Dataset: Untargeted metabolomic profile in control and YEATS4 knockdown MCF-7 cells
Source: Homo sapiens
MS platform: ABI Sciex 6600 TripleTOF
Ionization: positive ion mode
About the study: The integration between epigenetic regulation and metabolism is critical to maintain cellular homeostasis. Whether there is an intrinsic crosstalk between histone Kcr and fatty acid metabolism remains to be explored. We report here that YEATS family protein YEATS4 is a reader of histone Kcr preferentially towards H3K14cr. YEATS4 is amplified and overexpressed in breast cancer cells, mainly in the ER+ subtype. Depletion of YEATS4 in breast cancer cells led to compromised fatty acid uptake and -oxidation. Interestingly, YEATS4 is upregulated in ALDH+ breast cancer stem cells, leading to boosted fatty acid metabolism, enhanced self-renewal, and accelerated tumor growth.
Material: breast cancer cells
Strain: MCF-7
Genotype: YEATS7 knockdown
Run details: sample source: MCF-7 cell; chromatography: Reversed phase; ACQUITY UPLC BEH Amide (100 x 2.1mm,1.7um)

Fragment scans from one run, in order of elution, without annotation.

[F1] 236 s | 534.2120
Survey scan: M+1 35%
120.083:0.023;
166.088:0.023;
204.040:0.213;
243.056:0.182;
261.059:0.023;
351.110:0.023;
363.122:0.023;
369.124:1.000

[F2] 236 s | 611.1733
41.939:0.007;
166.090:0.013;
188.076:0.007;
204.036:0.013;
221.094:0.013;
222.088:0.013;
267.012:0.013;
355.093:0.013;
356.084:0.036;
369.132:0.084;
427.109:0.020;
446.089:0.034;
528.632:0.020;
611.171:1.000

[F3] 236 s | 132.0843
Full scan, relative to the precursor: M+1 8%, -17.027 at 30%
43.058:0.094;
44.051:0.094;
55.049:0.094;
62.933:0.188;
69.081:0.094;
77.041:0.188;
78.047:0.094;
90.053:0.188;
104.061:0.188;
105.075:0.188;
115.058:0.649;
117.062:1.000;
130.071:0.188;
132.085:0.376

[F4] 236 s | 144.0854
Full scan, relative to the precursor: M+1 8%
62.936:0.071;
75.947:0.071;
84.082:0.071;
89.039:0.106;
90.045:0.071;
91.056:0.362;
103.057:0.106;
104.059:0.071;
115.056:0.285;
116.056:0.106;
117.073:0.439;
127.058:0.106;
128.053:0.141;
144.085:1.000

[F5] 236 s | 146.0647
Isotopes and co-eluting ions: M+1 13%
58.997:0.034;
65.040:0.124;
86.991:0.034;
91.057:1.000;
100.023:0.034;
117.061:0.292;
118.068:0.461;
119.070:0.034;
128.056:0.034;
142.066:0.034;
144.084:0.034;
146.066:0.034

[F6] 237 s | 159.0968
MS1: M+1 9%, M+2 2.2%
54.987:0.065;
91.054:0.106;
98.978:0.198;
105.074:0.077;
115.059:0.788;
116.053:0.100;
117.059:1.000;
118.066:0.067;
130.069:0.864;
132.082:0.909;
140.052:0.136;
142.073:0.307;
143.082:0.065;
159.095:0.094

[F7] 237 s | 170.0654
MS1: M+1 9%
42.003:0.021;
56.966:0.133;
70.068:0.041;
81.048:0.021;
89.042:0.041;
114.054:0.041;
115.056:1.000;
116.053:0.041;
117.062:0.062;
130.068:0.062;
132.084:0.119;
140.055:0.041;
142.070:0.218;
170.062:0.299

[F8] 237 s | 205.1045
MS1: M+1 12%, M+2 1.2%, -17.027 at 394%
74.026:0.021;
91.056:0.042;
115.058:0.061;
117.071:0.046;
118.069:1.000;
130.069:0.059;
132.085:0.156;
142.070:0.096;
143.078:0.145;
144.085:0.252;
146.066:0.861;
159.096:0.061;
170.064:0.082;
188.077:0.038

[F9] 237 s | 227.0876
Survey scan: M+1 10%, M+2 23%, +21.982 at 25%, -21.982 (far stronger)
74.023:0.032;
91.054:0.048;
115.059:0.122;
117.073:0.045;
118.069:0.973;
130.066:0.072;
132.085:0.148;
142.071:0.071;
143.076:0.180;
144.084:0.335;
146.066:1.000;
159.093:0.077;
170.066:0.181;
188.078:0.057

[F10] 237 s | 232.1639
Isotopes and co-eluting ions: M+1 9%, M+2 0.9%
60.083:0.047;
85.032:1.000

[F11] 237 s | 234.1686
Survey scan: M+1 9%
60.083:0.057;
85.030:1.000;
86.032:0.125;
87.035:0.115;
144.104:0.023

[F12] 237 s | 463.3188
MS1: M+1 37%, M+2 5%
85.030:0.063;
173.087:0.049;
232.163:1.000

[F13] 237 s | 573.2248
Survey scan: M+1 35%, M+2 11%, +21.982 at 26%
85.030:0.039;
166.092:0.039;
173.085:0.039;
188.071:0.023;
232.165:0.503;
243.054:0.147;
369.128:0.045;
391.114:0.031;
408.138:1.000

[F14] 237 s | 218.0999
75.031:0.046;
77.037:0.046;
85.032:0.046;
98.986:0.046;
103.062:0.046;
118.068:0.092;
128.054:0.046;
129.044:0.046;
130.069:0.092;
144.075:0.046;
145.082:1.000;
146.067:0.046;
147.058:0.285;
173.081:0.092

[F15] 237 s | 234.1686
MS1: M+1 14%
43.054:0.026;
60.082:0.083;
61.085:0.021;
85.030:1.000;
86.034:0.555;
87.035:0.615;
146.113:0.022

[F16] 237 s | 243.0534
56.966:0.365;
60.085:0.244;
65.967:0.244;
82.001:0.487;
85.026:0.669;
86.034:0.971;
87.036:0.487;
98.979:0.365;
100.983:0.244;
131.017:0.244;
156.018:1.000;
170.033:0.736;
174.025:0.244;
184.007:0.244

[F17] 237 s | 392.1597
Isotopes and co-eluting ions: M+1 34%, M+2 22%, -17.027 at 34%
47.915:0.154;
100.973:0.308;
120.086:0.769;
130.069:0.308;
132.082:0.308;
149.029:0.308;
182.011:0.308;
188.063:0.769;
206.079:0.308;
228.021:1.000;
274.019:0.308;
302.016:0.461;
320.025:0.461;
375.127:0.769

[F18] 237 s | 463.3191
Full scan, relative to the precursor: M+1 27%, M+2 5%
85.030:0.082;
173.085:0.050;
232.163:1.000

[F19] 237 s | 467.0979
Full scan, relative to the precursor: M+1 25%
85.032:0.059;
144.105:0.024;
173.090:0.036;
188.067:0.024;
232.165:1.000;
243.050:0.036;
244.063:0.024;
301.984:0.024;
320.023:0.059;
375.043:0.024;
376.031:0.079;
408.033:0.024;
409.152:0.024;
467.092:0.336

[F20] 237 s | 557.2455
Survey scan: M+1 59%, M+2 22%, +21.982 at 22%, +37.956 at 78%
42.934:0.035;
136.817:0.035;
170.102:0.035;
188.077:0.035;
228.008:0.035;
244.046:0.069;
261.073:0.035;
353.147:0.138;
375.130:0.244;
391.108:0.069;
392.160:1.000;
410.171:0.069;
467.110:0.138;
497.103:0.104

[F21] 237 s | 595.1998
106.897:0.049;
149.017:0.049;
166.085:0.098;
167.041:0.049;
181.021:0.049;
188.078:0.098;
189.776:0.049;
205.101:0.098;
210.058:0.147;
391.122:0.098;
392.174:0.147;
430.118:1.000;
512.655:0.196;
595.202:0.328

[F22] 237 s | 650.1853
68.994:0.024;
98.940:0.024;
115.890:0.024;
194.142:0.024;
198.767:0.024;
207.789:0.024;
419.226:0.047;
430.124:0.071;
456.554:0.047;
466.123:0.047;
485.100:0.094;
588.102:0.047;
595.185:0.047;
650.178:1.000

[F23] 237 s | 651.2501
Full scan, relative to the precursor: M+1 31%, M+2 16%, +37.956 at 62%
110.923:0.023;
159.061:0.023;
205.101:0.023;
227.088:0.046;
243.054:0.069;
252.864:0.023;
254.711:0.023;
303.897:0.023;
316.068:0.046;
329.860:0.023;
345.778:0.023;
420.228:0.046;
430.109:0.069;
447.150:1.000

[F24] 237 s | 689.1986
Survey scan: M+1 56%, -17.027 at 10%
49.973:0.140;
56.903:0.070;
98.079:0.070;
135.107:0.070;
205.244:0.070;
210.058:0.070;
256.743:0.070;
266.868:0.070;
447.147:0.351;
458.232:1.000;
485.106:0.140;
629.143:0.140;
651.207:0.140;
689.201:0.988

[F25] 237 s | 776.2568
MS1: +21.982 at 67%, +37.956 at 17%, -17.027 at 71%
48.939:0.071;
212.036:0.071;
214.870:0.071;
230.931:0.071;
455.015:0.071;
458.232:0.142;
520.262:0.071;
524.332:0.071;
545.317:0.071;
563.166:0.071;
572.146:0.071;
572.586:0.071;
611.162:1.000;
689.190:0.214

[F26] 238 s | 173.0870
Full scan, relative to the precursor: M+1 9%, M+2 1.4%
60.059:0.333;
71.035:0.286;
71.987:0.286;
72.956:0.286;
74.040:0.286;
85.033:1.000;
86.100:0.667;
112.921:0.667;
117.065:0.333;
118.069:0.333;
119.875:0.333;
145.096:0.333;
146.078:0.333;
163.128:0.333

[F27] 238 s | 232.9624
60.082:0.035;
85.032:1.000;
86.035:0.508

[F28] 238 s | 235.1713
57.034:0.022;
60.084:0.030;
61.085:0.022;
85.032:1.000;
86.035:0.542;
87.033:0.148;
88.034:0.051;
145.108:0.050

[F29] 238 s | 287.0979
56.967:0.413;
67.981:0.551;
83.002:0.413;
87.038:0.275;
111.008:0.275;
112.922:0.275;
132.082:0.688;
147.017:0.551;
154.939:0.688;
160.046:0.413;
176.048:0.413;
187.031:0.413;
214.965:0.413;
226.079:1.000

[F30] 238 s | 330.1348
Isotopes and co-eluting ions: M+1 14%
43.054:0.022;
98.978:1.000;
120.086:0.044;
127.013:0.065;
183.006:0.258;
188.069:0.044;
198.963:0.044;
201.012:0.044;
211.037:0.065;
216.974:0.044;
226.955:0.044;
228.078:0.044;
229.047:0.044;
271.058:0.044

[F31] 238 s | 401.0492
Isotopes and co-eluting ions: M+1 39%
44.997:0.333;
98.978:1.000;
101.865:0.333;
103.028:0.333;
120.081:0.333;
128.986:0.333;
142.093:0.333;
150.152:0.333;
168.172:0.333;
182.996:0.667;
213.024:0.667;
270.980:0.667;
301.074:0.667;
341.025:1.000

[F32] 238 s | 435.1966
41.008:0.087;
115.876:0.087;
140.015:0.087;
204.042:1.000;
222.046:0.174;
243.050:0.174;
244.070:0.174;
288.064:0.260;
304.052:0.174;
332.022:0.260;
346.089:0.174;
375.138:0.260;
376.127:0.347;
435.198:0.260

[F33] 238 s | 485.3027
120.075:0.077;
195.069:0.925;
198.048:0.077;
204.044:0.077;
208.052:0.077;
222.050:0.154;
232.156:0.077;
254.146:1.000;
270.092:0.077;
285.762:0.154;
306.141:0.077;
320.136:0.077;
327.088:0.077;
467.091:0.231

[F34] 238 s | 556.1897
45.977:0.171;
48.981:0.171;
188.846:0.171;
195.065:0.171;
204.060:0.171;
213.114:0.171;
251.940:0.171;
254.142:0.171;
285.076:0.171;
357.093:0.171;
391.108:1.000;
392.112:0.171;
407.729:0.171;
556.184:0.857

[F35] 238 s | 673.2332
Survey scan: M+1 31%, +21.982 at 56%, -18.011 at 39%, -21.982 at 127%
144.928:0.500;
147.834:1.000;
162.205:0.500;
198.054:0.500;
210.056:1.000;
231.145:0.500;
249.066:0.500;
282.283:0.500;
312.870:0.500;
391.125:0.500;
469.144:1.000;
500.298:0.500;
508.099:0.500;
613.200:1.000

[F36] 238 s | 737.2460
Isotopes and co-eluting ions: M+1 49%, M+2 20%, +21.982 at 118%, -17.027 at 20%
145.877:0.181;
195.236:0.181;
210.072:0.181;
273.970:0.181;
274.191:0.181;
293.897:0.181;
318.072:0.181;
319.264:0.181;
347.683:0.181;
357.723:0.181;
426.215:0.181;
469.144:0.362;
506.121:0.181;
572.159:1.000

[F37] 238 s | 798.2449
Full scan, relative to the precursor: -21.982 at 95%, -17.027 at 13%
42.055:0.098;
108.127:0.098;
226.832:0.098;
242.218:0.098;
249.070:0.196;
321.732:0.098;
392.761:0.098;
559.430:0.098;
564.327:0.098;
572.166:0.098;
573.118:0.098;
594.397:0.098;
631.747:0.098;
798.250:1.000

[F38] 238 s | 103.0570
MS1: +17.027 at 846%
51.026:0.161;
53.042:0.060;
58.980:0.040;
60.959:0.079;
77.041:1.000;
81.039:0.040;
103.060:0.099

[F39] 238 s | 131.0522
50.018:0.058;
51.024:0.232;
53.040:0.232;
70.067:0.116;
71.070:0.058;
76.048:0.058;
77.042:0.734;
91.057:0.290;
102.049:0.174;
103.060:1.000;
105.049:0.174;
112.921:0.116;
119.075:0.116;
120.086:0.116

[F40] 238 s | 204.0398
56.051:0.208;
56.966:0.520;
62.930:0.208;
65.966:0.208;
67.983:1.000;
82.002:0.416;
84.047:0.416;
96.051:0.208;
98.058:0.208;
102.971:0.619;
131.963:0.208;
138.060:0.416;
158.033:0.312;
190.024:0.312

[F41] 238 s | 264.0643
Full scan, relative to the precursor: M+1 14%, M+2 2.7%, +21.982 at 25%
56.966:0.477;
65.968:0.084;
67.981:1.000;
81.998:0.105;
98.978:0.513;
147.015:0.530;
158.033:0.084;
160.048:0.542;
174.029:0.125;
176.046:0.463;
178.058:0.084;
186.031:0.424;
190.020:0.415;
204.038:0.554

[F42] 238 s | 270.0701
45.048:0.200;
56.968:0.200;
67.983:0.800;
83.979:0.200;
98.982:0.400;
102.015:0.200;
103.057:0.200;
120.083:1.000;
144.998:0.400;
160.997:0.600;
176.050:0.400;
186.031:0.400;
188.067:0.600;
204.040:0.600

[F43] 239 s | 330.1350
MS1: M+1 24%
56.963:0.048;
71.940:0.048;
91.057:0.048;
98.978:1.000;
100.119:0.048;
127.012:0.048;
154.930:0.048;
155.957:0.048;
158.992:0.048;
169.024:0.096;
183.002:0.839;
188.063:0.143;
199.003:0.096;
229.047:0.096

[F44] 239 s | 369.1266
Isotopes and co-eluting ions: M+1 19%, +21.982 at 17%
56.964:0.046;
67.981:0.104;
120.086:0.046;
147.017:0.190;
160.048:0.057;
174.034:0.046;
176.041:0.153;
186.029:0.088;
204.040:1.000;
214.961:0.075;
222.055:0.091;
236.945:0.046;
286.985:0.057;
369.122:0.078

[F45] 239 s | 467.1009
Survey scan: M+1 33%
56.965:0.071;
172.016:0.047;
176.041:0.047;
204.036:0.119;
244.063:0.047;
253.775:0.047;
278.007:0.047;
278.844:0.047;
320.025:0.119;
345.127:0.047;
375.048:0.047;
376.034:0.200;
408.022:0.047;
467.104:1.000

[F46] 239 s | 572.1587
69.907:0.029;
168.072:0.014;
169.160:0.014;
187.917:0.014;
199.908:0.014;
200.208:0.014;
425.084:0.029;
452.148:0.029;
467.101:0.043;
481.121:0.029;
512.069:0.029;
517.362:0.029;
518.926:0.029;
572.166:1.000

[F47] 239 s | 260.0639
98.978:1.000

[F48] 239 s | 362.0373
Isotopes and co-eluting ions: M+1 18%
55.933:0.050;
86.098:0.050;
98.978:0.224;
154.937:0.125;
172.951:0.125;
214.962:1.000;
240.995:0.075;
242.947:0.075;
244.054:0.075;
260.960:0.125;
269.970:0.317;
270.975:0.720;
328.134:0.075;
362.034:0.434

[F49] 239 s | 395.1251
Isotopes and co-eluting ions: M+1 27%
70.029:0.064;
113.991:0.096;
142.021:0.096;
147.017:0.064;
158.017:0.160;
166.085:0.064;
170.018:0.160;
171.103:0.064;
186.014:1.000;
204.036:0.442;
214.965:0.096;
279.076:0.307;
289.100:0.096;
351.100:0.490

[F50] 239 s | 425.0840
120.087:0.400;
140.008:0.400;
166.092:0.600;
194.947:0.400;
204.042:0.600;
263.705:0.400;
264.059:0.600;
271.019:0.400;
287.016:0.400;
296.998:0.400;
305.089:0.400;
315.012:1.000;
340.879:0.400;
346.154:0.400

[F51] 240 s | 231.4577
60.083:0.037;
85.030:1.000

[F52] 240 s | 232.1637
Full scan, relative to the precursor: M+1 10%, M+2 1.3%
60.083:0.028;
85.032:1.000

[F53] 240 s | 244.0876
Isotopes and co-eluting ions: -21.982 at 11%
60.082:0.047;
83.000:0.021;
85.032:1.000;
101.011:0.034;
112.050:0.053;
144.104:0.022

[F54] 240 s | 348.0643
56.964:0.400;
98.989:0.800;
134.997:0.200;
136.066:0.800;
138.060:0.200;
140.895:0.200;
149.034:0.200;
154.184:0.200;
154.916:0.200;
176.995:0.400;
196.950:0.400;
200.980:0.600;
255.989:0.400;
348.068:1.000

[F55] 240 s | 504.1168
44.072:0.200;
137.946:0.200;
142.009:0.200;
147.041:0.200;
152.998:0.200;
154.177:0.200;
214.957:0.400;
339.025:0.400;
362.034:0.800;
384.828:0.400;
400.016:0.400;
444.047:0.600;
445.085:1.000;
486.116:0.400

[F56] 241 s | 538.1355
147.071:0.090;
149.069:0.090;
223.074:0.090;
281.062:0.271;
282.071:0.135;
283.061:0.516;
299.093:0.090;
328.975:0.090;
343.013:0.090;
417.056:0.135;
446.072:0.135;
504.112:0.135;
505.129:0.135;
538.140:1.000

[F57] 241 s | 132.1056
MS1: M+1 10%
41.040:0.301;
43.056:0.494;
44.051:1.000;
69.074:0.045;
86.100:0.514

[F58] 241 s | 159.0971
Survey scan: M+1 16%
54.986:0.143;
71.953:0.106;
86.099:0.153;
89.042:0.057;
98.978:0.529;
105.073:0.094;
115.056:0.550;
116.053:0.076;
117.061:1.000;
130.071:0.855;
131.081:0.057;
132.084:0.757;
142.070:0.322;
159.095:0.076

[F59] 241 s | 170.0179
43.906:0.038;
54.989:0.038;
56.966:0.290;
68.050:0.114;
70.069:0.076;
81.998:0.114;
82.984:0.076;
96.072:0.076;
97.994:1.000;
115.058:0.228;
124.092:0.076;
130.066:0.114;
132.087:0.076;
142.075:0.076

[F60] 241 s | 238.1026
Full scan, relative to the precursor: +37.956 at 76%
43.019:0.151;
56.969:0.302;
71.050:0.151;
74.934:0.151;
105.032:0.302;
175.069:0.302;
177.064:0.453;
178.081:1.000;
185.055:0.302;
192.097:0.302;
193.066:0.302;
194.077:0.453;
202.084:0.302;
220.101:0.302
